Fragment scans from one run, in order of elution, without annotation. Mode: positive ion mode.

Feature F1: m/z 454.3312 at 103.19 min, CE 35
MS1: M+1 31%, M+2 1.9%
# MAIN PEAKS
423.369
# OTHER PEAKS
391.276

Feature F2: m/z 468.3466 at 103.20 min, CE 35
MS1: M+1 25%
# MAIN PEAKS
423.375
# OTHER PEAKS
391.308

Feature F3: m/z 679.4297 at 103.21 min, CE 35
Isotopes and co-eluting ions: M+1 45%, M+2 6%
# MAIN PEAKS
437.303
# OTHER PEAKS
662.548,661.534,577.520,551.555,533.571,466.344,420.276,405.459,318.285

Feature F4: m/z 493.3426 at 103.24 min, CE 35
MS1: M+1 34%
# MAIN PEAKS
475.435,474.498,461.295,449.325,447.413,435.369,434.528,419.158,405.355,341.215,295.161
# OTHER PEAKS
465.496,457.497,433.326,432.446,431.297,421.379,408.255,391.407,389.233,377.337,349.378,335.260,321.212,291.327,279.134,277.169,267.052

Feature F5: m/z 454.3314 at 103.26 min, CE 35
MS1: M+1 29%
# MAIN PEAKS
424.348,423.397
# OTHER PEAKS
392.319,391.327,229.087

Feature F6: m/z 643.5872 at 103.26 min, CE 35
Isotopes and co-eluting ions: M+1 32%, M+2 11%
# MAIN PEAKS
625.584,624.849,597.835,596.923,585.709
# OTHER PEAKS
626.498,615.686,611.312,607.763,599.600,595.995,583.432,581.906,572.856,555.330,541.421,529.548,515.586,500.563,487.471,465.686,455.227,429.881,428.238,415.318,409.320,401.981,225.012

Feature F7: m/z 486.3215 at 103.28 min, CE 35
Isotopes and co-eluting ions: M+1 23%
# MAIN PEAKS
455.099,423.303,229.174
# OTHER PEAKS
468.506,467.387,457.499,437.377,387.368,285.224,227.202

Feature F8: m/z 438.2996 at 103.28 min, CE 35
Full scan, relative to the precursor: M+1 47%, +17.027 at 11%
# MAIN PEAKS
408.390,407.321,229.067
# OTHER PEAKS
421.383,389.316

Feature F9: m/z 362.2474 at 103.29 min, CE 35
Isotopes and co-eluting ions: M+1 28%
# MAIN PEAKS
278.225,264.180,262.151,250.192,224.157,182.035
# OTHER PEAKS
344.378,320.255,292.239,291.206,279.283,276.188,270.219,266.252,265.226,263.171,252.230,238.202,236.132,222.086,212.068,208.011,200.189,187.143,186.058,180.138,172.128,134.052

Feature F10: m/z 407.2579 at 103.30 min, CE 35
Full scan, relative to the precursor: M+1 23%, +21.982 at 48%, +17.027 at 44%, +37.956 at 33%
# MAIN PEAKS
389.343,379.335,361.294,313.270,299.195,247.151,229.073
# OTHER PEAKS
388.381,371.253,363.294,351.317,333.245,323.316,315.265,297.274,285.168,275.143,255.303,241.188,227.168,215.169,213.207,211.015,201.119,199.077,163.147,161.071,159.152

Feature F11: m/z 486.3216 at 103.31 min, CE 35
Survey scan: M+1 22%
# MAIN PEAKS
455.276,423.377,229.068
# OTHER PEAKS
468.333,467.447,457.509,437.293,285.192

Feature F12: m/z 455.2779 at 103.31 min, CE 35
# MAIN PEAKS
424.349,423.383
# OTHER PEAKS
437.393,391.285,285.229,229.103

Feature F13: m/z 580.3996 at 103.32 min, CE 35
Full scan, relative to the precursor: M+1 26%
# MAIN PEAKS
563.567,562.543,561.524,521.414,481.255,456.471,438.853,421.657,323.783
# OTHER PEAKS
560.892,550.131,547.570,544.777,535.135,519.451,517.670,509.587,493.518,491.469,479.418,477.295,467.194,452.461,449.413,427.326,395.857,293.242,272.259

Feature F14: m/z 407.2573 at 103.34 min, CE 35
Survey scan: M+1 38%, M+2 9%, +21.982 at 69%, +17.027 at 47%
# MAIN PEAKS
389.275,379.395,361.274,313.236,299.244,247.188,229.179
# OTHER PEAKS
371.288,363.320,351.377,349.140,323.237,315.289,297.259,285.280,275.077,271.224,255.170,249.203,241.264,227.203,215.181,211.216,201.134,199.074,163.169,161.098,159.165

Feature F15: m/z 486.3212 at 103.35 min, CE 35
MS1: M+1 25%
# MAIN PEAKS
455.189,423.294,229.156
# OTHER PEAKS
468.347,467.448,437.352,285.154

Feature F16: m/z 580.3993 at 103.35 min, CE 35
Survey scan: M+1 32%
# MAIN PEAKS
563.233,562.471,561.600,543.607,533.063,522.389,521.530,519.489,508.562,491.499,479.473,323.292
# OTHER PEAKS
566.377,551.771,547.518,524.226,518.688,494.781,478.536,468.688,466.428,453.525,419.501,381.242,378.283,324.364,321.367,299.828

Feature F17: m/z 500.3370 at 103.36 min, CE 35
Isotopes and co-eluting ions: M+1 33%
# MAIN PEAKS
305.217
# OTHER PEAKS
482.484,481.246,470.754,457.482,454.377,437.168,426.364,417.382,398.422,320.243,197.092

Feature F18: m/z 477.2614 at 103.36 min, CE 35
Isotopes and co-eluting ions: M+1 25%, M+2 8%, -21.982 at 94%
# MAIN PEAKS
445.305,325.248,313.142
# OTHER PEAKS
459.368,449.246,407.390,293.209,279.124,251.145

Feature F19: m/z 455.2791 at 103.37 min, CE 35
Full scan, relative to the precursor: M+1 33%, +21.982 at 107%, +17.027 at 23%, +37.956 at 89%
# MAIN PEAKS
423.329
# OTHER PEAKS
437.344,424.383,391.330,285.175,229.177

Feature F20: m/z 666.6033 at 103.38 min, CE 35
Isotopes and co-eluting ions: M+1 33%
# MAIN PEAKS
649.628,648.633,620.859,610.311,606.792,594.693,380.656
# OTHER PEAKS
647.628,638.693,624.316,622.253,617.404,608.480,590.798,588.651,553.144,550.018,535.518,531.218,514.884,513.434,483.537,469.798,457.410,362.220,326.993,308.182,284.115

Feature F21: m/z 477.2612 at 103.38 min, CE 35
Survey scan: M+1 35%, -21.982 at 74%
# MAIN PEAKS
445.327
# OTHER PEAKS
459.340,407.399,325.236,313.239,293.217,279.197,251.115

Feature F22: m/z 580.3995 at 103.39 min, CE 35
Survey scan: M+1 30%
# MAIN PEAKS
562.676,561.561,521.468
# OTHER PEAKS
551.451,549.641,548.782,545.913,543.330,538.430,535.574,533.509,520.578,519.525,517.767,508.267,505.667,501.712,491.306,477.547,457.412,455.240,454.346,447.358,427.449,421.303,405.251,336.404,323.038

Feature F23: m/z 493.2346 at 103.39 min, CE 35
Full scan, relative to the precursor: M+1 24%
# MAIN PEAKS
475.382,474.474,461.148,447.374,341.190,309.270
# OTHER PEAKS
476.450,457.506,456.443,449.402,443.129,435.362,434.376,433.408,431.499,419.127,405.382,404.249,391.305,377.237,345.213,335.120,327.344,321.137,295.270,284.836,275.323,267.080

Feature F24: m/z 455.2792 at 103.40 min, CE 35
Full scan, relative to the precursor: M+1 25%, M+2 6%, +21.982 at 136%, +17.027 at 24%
# MAIN PEAKS
423.287,229.147
# OTHER PEAKS
437.303,424.361,409.156,391.335,285.147

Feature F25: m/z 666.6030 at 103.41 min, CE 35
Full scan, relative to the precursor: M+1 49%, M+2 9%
# MAIN PEAKS
650.511,649.558,648.742,647.861,634.213,621.373,610.450,608.526,592.480,563.458,513.422,457.370,442.220,399.793,336.327,294.143,273.221,241.010,214.223,213.077
# OTHER PEAKS
635.563,581.454,512.120,434.848,394.434,376.438,329.300,282.132

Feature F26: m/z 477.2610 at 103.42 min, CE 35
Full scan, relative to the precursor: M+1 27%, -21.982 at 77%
# MAIN PEAKS
445.296
# OTHER PEAKS
459.369,458.528,449.409,325.209,313.197,293.131,279.165,251.178

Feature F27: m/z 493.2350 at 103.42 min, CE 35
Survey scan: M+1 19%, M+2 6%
# MAIN PEAKS
475.348,474.402,461.224,447.385,435.448,434.386,433.237,341.154,309.194
# OTHER PEAKS
476.553,456.522,449.347,448.520,446.405,432.491,431.256,419.262,418.145,407.131,405.405,391.235,381.467,377.296,363.309,347.161,333.155,295.096,237.050

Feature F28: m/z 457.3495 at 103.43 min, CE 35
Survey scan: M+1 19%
# MAIN PEAKS
439.366,425.341,424.310,261.143
# OTHER PEAKS
438.484,423.329,421.442,407.363,401.393,399.371,397.375,383.351,369.260,327.218,325.288,311.234,295.162,286.242,285.210,269.301,267.191,262.162,254.974,251.081,230.128,229.178,211.113,207.064

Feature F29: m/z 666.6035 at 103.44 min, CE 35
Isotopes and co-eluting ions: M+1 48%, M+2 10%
# MAIN PEAKS
649.784,648.694,647.654,638.341,610.502,606.865,593.774,548.945,490.676,476.473,415.678,411.977,389.184,375.205,371.291,341.203
# OTHER PEAKS
634.540,630.795,622.596,604.515,590.387,531.485,478.698,449.315,441.301,422.459,355.349,216.057

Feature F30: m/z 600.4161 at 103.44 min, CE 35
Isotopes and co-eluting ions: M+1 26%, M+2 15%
# MAIN PEAKS
582.510,581.498,507.414,221.105
# OTHER PEAKS
563.507,543.449,541.471,525.360,520.370,508.456,441.344,431.334,419.474,391.437,387.440,377.275,365.268,364.283,352.370,325.370,303.102,299.289,281.200,236.981,233.204,223.088,209.186,207.143

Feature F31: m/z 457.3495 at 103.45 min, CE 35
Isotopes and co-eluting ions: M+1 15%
# MAIN PEAKS
439.386,425.257,424.308,261.143
# OTHER PEAKS
440.801,438.662,426.318,415.713,413.722,412.906,411.195,408.442,397.450,383.069,369.243,327.054,311.219,285.222,262.302,253.081,251.167,230.149,229.142,209.092

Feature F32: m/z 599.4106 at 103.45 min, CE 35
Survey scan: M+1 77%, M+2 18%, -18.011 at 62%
# MAIN PEAKS
581.546,580.573,539.591,507.540,371.376
# OTHER PEAKS
582.440,571.502,567.292,566.554,563.520,562.590,553.079,549.477,541.417,540.475,535.492,531.616,525.477,489.566,487.513,415.151,404.230,355.104,311.241,283.326,281.295,265.215,225.220

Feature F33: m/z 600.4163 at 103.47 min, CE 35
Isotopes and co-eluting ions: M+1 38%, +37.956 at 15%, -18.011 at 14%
# MAIN PEAKS
582.495,581.481,508.469,507.461,221.067
# OTHER PEAKS
564.584,563.494,541.574,520.413,493.382,463.377,441.463,415.292,390.982,387.424,377.404,373.273,364.422,359.406,352.346,303.312,288.997,287.342,247.079,237.281,233.145,209.174,207.245

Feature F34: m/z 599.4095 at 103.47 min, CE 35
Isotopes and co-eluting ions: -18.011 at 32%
# MAIN PEAKS
581.448,580.621,507.482,221.204
# OTHER PEAKS
582.444,571.445,567.288,563.365,555.612,553.341,549.409,543.655,541.459,539.411,531.500,525.500,521.071,441.328,391.441,377.273,371.339,364.151,355.354,301.282,281.260,209.051,191.146,183.051

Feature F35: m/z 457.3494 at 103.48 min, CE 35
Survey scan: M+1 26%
# MAIN PEAKS
439.402,424.285,261.083
# OTHER PEAKS
438.509,429.525,425.249,421.258,411.174,407.442,385.182,383.236,369.301,327.230,325.319,297.179,286.176,285.319,283.289,275.176,269.302,267.230,262.211,253.146,251.130,230.125,229.255,222.933,206.996

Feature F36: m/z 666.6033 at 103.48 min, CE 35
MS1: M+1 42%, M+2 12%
# MAIN PEAKS
649.708,625.807,539.851
# OTHER PEAKS
664.699,650.602,648.713,642.155,639.546,636.630,631.781,621.590,609.666,608.612,607.527,605.610,593.593,588.140,580.496,551.064,539.080,526.482,497.719,457.375,437.281,341.420,280.268,271.290,230.968

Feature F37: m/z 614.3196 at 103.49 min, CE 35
# MAIN PEAKS
597.516,596.404,595.484,567.425,555.713,553.470
# OTHER PEAKS
599.173,585.462,583.570,578.491,572.570,569.541,568.824,556.626,539.346,525.568,513.584,483.500,469.396,449.381,447.390,409.369,383.450,377.215,357.260,351.155,317.728,251.225

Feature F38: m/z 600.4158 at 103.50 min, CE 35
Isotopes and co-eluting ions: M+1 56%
# MAIN PEAKS
582.523,581.484,508.466,507.421,221.146
# OTHER PEAKS
564.439,563.514,520.400,493.571,441.368,391.370,377.338,373.374,365.312,364.388,359.425,352.272,291.229,281.265,247.274,237.210,233.144,223.201,209.230,207.171,203.099,197.196,195.122

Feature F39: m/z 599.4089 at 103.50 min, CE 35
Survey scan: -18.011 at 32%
# MAIN PEAKS
581.542,507.417
# OTHER PEAKS
580.713,567.406,563.472,549.316,541.626,531.427,525.349,489.427,441.260,425.386,391.434,389.341,383.337,377.312,373.344,371.371,365.319,359.312,311.146,299.154,281.244,259.098,249.222,225.062,221.107,208.915

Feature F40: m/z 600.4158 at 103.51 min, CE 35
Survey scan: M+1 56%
# MAIN PEAKS
583.470,582.532,520.421,508.462,507.618,352.236,237.251,221.137
# OTHER PEAKS
564.569,521.460,509.414,494.350,490.466,463.531,442.346,429.346,388.371,377.368,365.303,353.361,325.328,299.341,287.233,248.211,234.200,222.150,209.140,203.087

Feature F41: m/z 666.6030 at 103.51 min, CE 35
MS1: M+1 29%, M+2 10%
# MAIN PEAKS
649.424,623.668,593.504,523.982
# OTHER PEAKS
650.274,643.000,639.671,635.742,631.607,626.059,625.407,617.466,611.574,610.674,609.569,607.791,605.770,579.453,568.594,550.454,491.588,469.540,444.373,439.654,437.700,434.786,425.279,341.095

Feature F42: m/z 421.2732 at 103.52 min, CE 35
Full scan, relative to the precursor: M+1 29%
# MAIN PEAKS
403.326,393.361,389.428,361.290,269.199
# OTHER PEAKS
371.267,365.396,363.378,347.260,343.342,333.363,323.268,309.265,307.229,305.227,295.179,291.218,287.291,277.204,273.218,267.244,263.132,249.270,245.266,237.193,235.280,207.216,195.179

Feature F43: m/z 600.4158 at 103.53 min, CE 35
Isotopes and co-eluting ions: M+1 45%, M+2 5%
# MAIN PEAKS
583.592,582.529,520.436,508.468,507.467,352.307,221.179
# OTHER PEAKS
585.674,564.383,543.508,541.495,509.547,502.674,490.469,463.492,442.521,417.404,402.443,389.408,378.318,365.308,325.325,299.168,287.322,286.286,274.155,237.234,222.106

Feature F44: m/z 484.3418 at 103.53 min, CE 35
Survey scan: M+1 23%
# MAIN PEAKS
421.380
# OTHER PEAKS
466.429,420.715,393.445

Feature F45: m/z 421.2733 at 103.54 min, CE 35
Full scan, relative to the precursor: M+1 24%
# MAIN PEAKS
393.352,389.336,361.343,269.197
# OTHER PEAKS
403.371,402.352,371.330,365.320,363.376,347.304,343.357,333.322,323.320,305.252,295.269,291.216,287.202,277.261,273.295,267.187,263.203,249.153,247.283,245.208,237.290,235.240,209.217,207.225

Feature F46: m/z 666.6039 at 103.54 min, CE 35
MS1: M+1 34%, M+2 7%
# MAIN PEAKS
650.825,649.936,649.325,648.446,647.169,643.017,624.893,623.661,608.883,583.641,579.383,563.343,497.694,490.094,465.422,445.670,414.758,406.673,339.406,336.315,311.695
# OTHER PEAKS
640.850,575.600,552.333,538.609,449.687,402.764,225.135

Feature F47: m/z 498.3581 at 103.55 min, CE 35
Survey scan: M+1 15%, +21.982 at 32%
# MAIN PEAKS
483.209,481.499,471.892,457.316,454.715,451.357,450.291,442.408,440.253,438.655,401.320,399.326,390.389,385.732,384.673,377.319,364.228,342.289,336.178,324.351,318.354,309.139,284.304,252.290,239.302,219.941
# OTHER PEAKS
189.082,144.048

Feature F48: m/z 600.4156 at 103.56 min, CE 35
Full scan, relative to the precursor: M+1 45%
# MAIN PEAKS
583.540,582.547,520.362,508.447,507.657,352.284,221.176
# OTHER PEAKS
585.670,564.541,521.509,509.487,494.440,454.416,442.420,392.401,391.441,378.415,377.302,365.356,353.352,325.369,299.226,287.300,286.229,237.252,234.110,222.184,207.096

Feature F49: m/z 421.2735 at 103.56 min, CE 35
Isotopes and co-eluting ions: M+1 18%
# MAIN PEAKS
393.380,389.317,361.337,269.195
# OTHER PEAKS
403.351,402.419,375.431,371.416,365.407,363.351,347.337,343.342,333.368,307.185,305.235,295.267,291.272,287.148,277.253,273.206,267.203,265.138,263.152,249.266,245.229,237.170,235.152,195.127

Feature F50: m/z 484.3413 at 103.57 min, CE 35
# MAIN PEAKS
421.201
# OTHER PEAKS
393.468

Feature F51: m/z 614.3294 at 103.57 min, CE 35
# MAIN PEAKS
597.543,596.503,595.482,585.692,567.676,555.766,555.039,553.482,525.603,423.380
# OTHER PEAKS
583.628,581.524,572.228,569.531,568.554,551.603,539.452,537.436,499.479,483.079,413.231,409.211,363.431,315.108,307.374,283.279,282.259,274.312

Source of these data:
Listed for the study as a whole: Petroselinum crispum, blank sample
Mass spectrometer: LTQ-FT (Thermo Fisher Scientific)
Run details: tissue: root; treatment: cultivation shelf grown; organism: Petroselinum crispum; cultivar: Paramount
Title: LC-MS analysis of parsley
